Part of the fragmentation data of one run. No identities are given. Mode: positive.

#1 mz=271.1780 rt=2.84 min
68.021   524 / 97.993   844 / 107.052   492 / 110.081   492 / 124.088   574 / 138.092   524 / 139.074   484 / 144.082   541 / 158.928   590 / 165.065   492 / 170.936   606 / 174.935   541 / 174.993   500 / 188.919   558 / 189.041   517 / 190.140   484 / 191.944   500 / 192.957   484 / 192.985   549 / 195.072   484 / 210.955   500 / 212.914   590 / 212.963   565 / 214.059   492 / 220.942   639 / 221.057   541 / 221.922   558 / 222.943   1000 / 236.956   533 / 241.132   574 / 254.906   508 / 256.927   517 / 258.138   541 / 260.917   558 / 262.115   656 / 266.200   590

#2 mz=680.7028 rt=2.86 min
136.063   388 / 155.083   1000 / 156.088   349 / 157.099   408 / 185.087   375 / 224.139   342 / 244.133   401 / 252.138   809 / 292.099   349 / 310.141   335 / 342.145   415 / 347.704   375 / 349.186   388 / 415.225   349 / 446.240   362 / 461.754   388 / 469.536   454 / 487.757   401 / 490.239   342 / 494.815   401 / 497.182   388 / 500.208   382 / 514.147   401 / 522.707   355 / 547.235   375 / 562.791   434 / 565.315   421 / 569.233   467 / 578.930   434 / 590.223   388 / 594.126   487 / 594.243   362 / 629.349   382 / 630.695   467 / 635.708   355 / 641.905   368

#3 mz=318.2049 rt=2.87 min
111.076   318 / 113.090   302 / 120.081   482 / 122.051   369 / 125.077   328 / 130.062   297 / 140.005   308 / 160.090   333 / 162.937   287 / 173.130   1000 / 174.059   338 / 182.063   359 / 185.015   302 / 185.907   338 / 186.040   318 / 192.043   308 / 197.087   318 / 209.008   308 / 209.031   333 / 219.111   302 / 221.063   292 / 223.053   328 / 226.898   292 / 232.929   318 / 245.101   395 / 255.930   349 / 258.913   292 / 263.095   364 / 265.891   318 / 268.905   344 / 269.931   292 / 270.922   338 / 274.037   308 / 279.909   328 / 296.919   841 / 315.124   338

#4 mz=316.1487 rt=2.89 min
97.039   463 / 107.052   530 / 110.074   738 / 120.083   685 / 129.104   477 / 143.996   503 / 155.102   463 / 159.115   456 / 164.118   651 / 166.088   778 / 184.012   463 / 185.053   423 / 197.093   423 / 200.184   584 / 201.103   490 / 204.072   423 / 212.929   450 / 219.155   470 / 221.928   477 / 222.949   443 / 230.938   725 / 235.058   490 / 235.104   429 / 237.139   618 / 239.075   517 / 243.036   503 / 250.950   530 / 255.115   483 / 259.104   550 / 261.085   638 / 265.895   490 / 270.906   443 / 273.885   470 / 278.908   591 / 283.714   483 / 308.103   1000

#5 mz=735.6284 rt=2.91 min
115.084   375 / 127.088   1000 / 155.083   1000 / 157.091   375 / 186.081   397 / 204.091   397 / 224.142   346 / 227.101   412 / 244.131   353 / 252.136   912 / 262.108   471 / 366.141   596 / 367.105   529 / 372.232   500 / 382.212   485 / 411.228   353 / 423.723   434 / 425.228   500 / 446.243   382 / 537.797   471 / 556.238   419 / 560.772   390 / 569.292   471 / 589.643   463 / 592.861   390 / 595.694   485 / 608.213   427 / 620.729   375 / 621.111   390 / 622.327   574 / 627.306   441 / 636.547   493 / 664.570   353 / 671.184   412 / 697.385   397 / 721.295   397

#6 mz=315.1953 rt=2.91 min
103.054   296 / 110.072   522 / 114.052   325 / 120.083   1000 / 129.105   896 / 180.950   291 / 186.100   305 / 196.155   330 / 198.136   345 / 205.139   286 / 209.145   325 / 210.143   542 / 216.781   305 / 222.889   394 / 226.095   438 / 226.155   310 / 228.149   305 / 234.930   325 / 240.073   320 / 240.098   320 / 247.077   310 / 250.937   325 / 251.902   296 / 256.892   315 / 258.922   360 / 265.934   335 / 268.064   374 / 268.931   365 / 269.918   320 / 273.898   532 / 275.062   315 / 278.107   325 / 278.909   532 / 290.896   291 / 302.230   310

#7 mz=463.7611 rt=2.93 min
110.074   281 / 120.083   285 / 129.103   335 / 166.086   269 / 181.068   273 / 215.062   273 / 215.142   1000 / 217.119   570 / 223.106   285 / 227.103   347 / 237.088   289 / 242.150   318 / 244.132   442 / 288.133   293 / 327.171   289 / 342.693   285 / 353.148   322 / 354.730   322 / 358.817   285 / 360.844   306 / 362.153   293 / 368.112   285 / 377.067   306 / 380.362   285 / 382.890   293 / 384.172   302 / 388.902   905 / 390.199   310 / 392.218   355 / 393.093   281 / 397.712   380 / 405.701   302 / 412.702   285 / 426.489   326 / 453.766   285 / 462.233   281

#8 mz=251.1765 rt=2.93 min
116.990   508 / 118.086   398 / 120.038   365 / 120.081   530 / 125.984   343 / 129.103   1000 / 130.103   315 / 152.946   425 / 153.962   365 / 155.919   376 / 158.093   315 / 164.928   387 / 166.942   304 / 167.019   321 / 178.073   420 / 182.972   365 / 191.933   354 / 193.085   359 / 195.034   298 / 195.089   365 / 195.902   298 / 198.075   359 / 198.923   326 / 198.960   309 / 199.110   293 / 200.948   387 / 202.936   315 / 202.978   337 / 205.145   343 / 210.042   293 / 210.946   420 / 214.925   304 / 216.932   332 / 228.083   343 / 234.943   608 / 239.934   453

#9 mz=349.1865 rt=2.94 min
91.053   205 / 97.991   237 / 107.966   193 / 115.087   181 / 120.080   184 / 125.081   202 / 129.103   300 / 130.115   187 / 141.102   314 / 143.043   202 / 145.035   193 / 158.098   199 / 164.085   205 / 176.904   243 / 183.147   190 / 193.051   205 / 194.043   193 / 201.123   190 / 215.897   217 / 218.799   184 / 224.059   187 / 230.920   193 / 235.113   261 / 237.051   205 / 255.112   187 / 271.178   184 / 272.902   205 / 282.078   190 / 282.901   193 / 290.892   199 / 297.913   187 / 299.062   190 / 304.900   220 / 310.103   205 / 346.884   196 / 349.186   1000

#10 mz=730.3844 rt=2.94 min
127.054   316 / 127.085   311 / 147.079   284 / 185.091   284 / 224.135   305 / 233.145   274 / 244.133   1000 / 245.132   284 / 245.207   332 / 253.139   300 / 331.172   442 / 339.175   374 / 349.194   316 / 386.829   395 / 388.090   268 / 423.723   295 / 435.193   300 / 470.235   290 / 493.713   290 / 550.228   274 / 564.554   316 / 595.242   274 / 602.851   316 / 622.992   311 / 629.566   300 / 631.896   358 / 644.934   389 / 652.528   274 / 654.685   290 / 655.031   395 / 657.989   258 / 661.736   311 / 692.239   268 / 706.592   295 / 727.814   263 / 728.448   295

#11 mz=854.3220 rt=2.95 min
135.000   377 / 156.090   411 / 240.095   351 / 252.152   1000 / 255.144   384 / 258.102   338 / 276.136   344 / 277.139   371 / 294.144   397 / 295.151   404 / 298.157   351 / 346.139   344 / 366.122   344 / 382.251   411 / 405.188   331 / 415.131   338 / 431.154   391 / 432.135   397 / 478.257   397 / 495.789   391 / 511.789   430 / 551.704   358 / 599.274   503 / 599.791   444 / 633.332   457 / 658.004   444 / 658.244   377 / 679.729   338 / 689.249   364 / 693.900   338 / 709.388   537 / 722.701   331 / 770.328   397 / 812.131   338 / 815.578   450 / 854.316   708

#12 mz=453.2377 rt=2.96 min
120.078   358 / 136.076   1000 / 152.150   353 / 154.095   382 / 173.126   353 / 207.093   353 / 212.034   358 / 213.096   358 / 226.152   410 / 241.073   439 / 244.158   399 / 247.108   370 / 253.056   434 / 270.130   393 / 272.129   347 / 280.906   462 / 285.000   376 / 303.116   387 / 312.111   434 / 318.884   439 / 323.059   347 / 330.394   393 / 334.101   410 / 334.658   561 / 356.866   358 / 359.256   445 / 367.376   358 / 372.689   347 / 384.879   358 / 389.106   364 / 392.210   370 / 401.204   451 / 412.880   376 / 413.879   364 / 414.849   405 / 416.414   358

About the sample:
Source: Homo sapiens
Acquired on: maXis
Preparation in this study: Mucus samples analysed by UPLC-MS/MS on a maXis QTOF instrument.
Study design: Mucus samples from cystic fibrosis patients (paired lung and sinus), non-CF sinusitis patients and healthy controls were profiled by LC-MS/MS. The design allows comparing sample site (lung vs sinus) within patients.
Material: lung mucus (sputum)
Dataset: CF sinusitis samples
MassIVE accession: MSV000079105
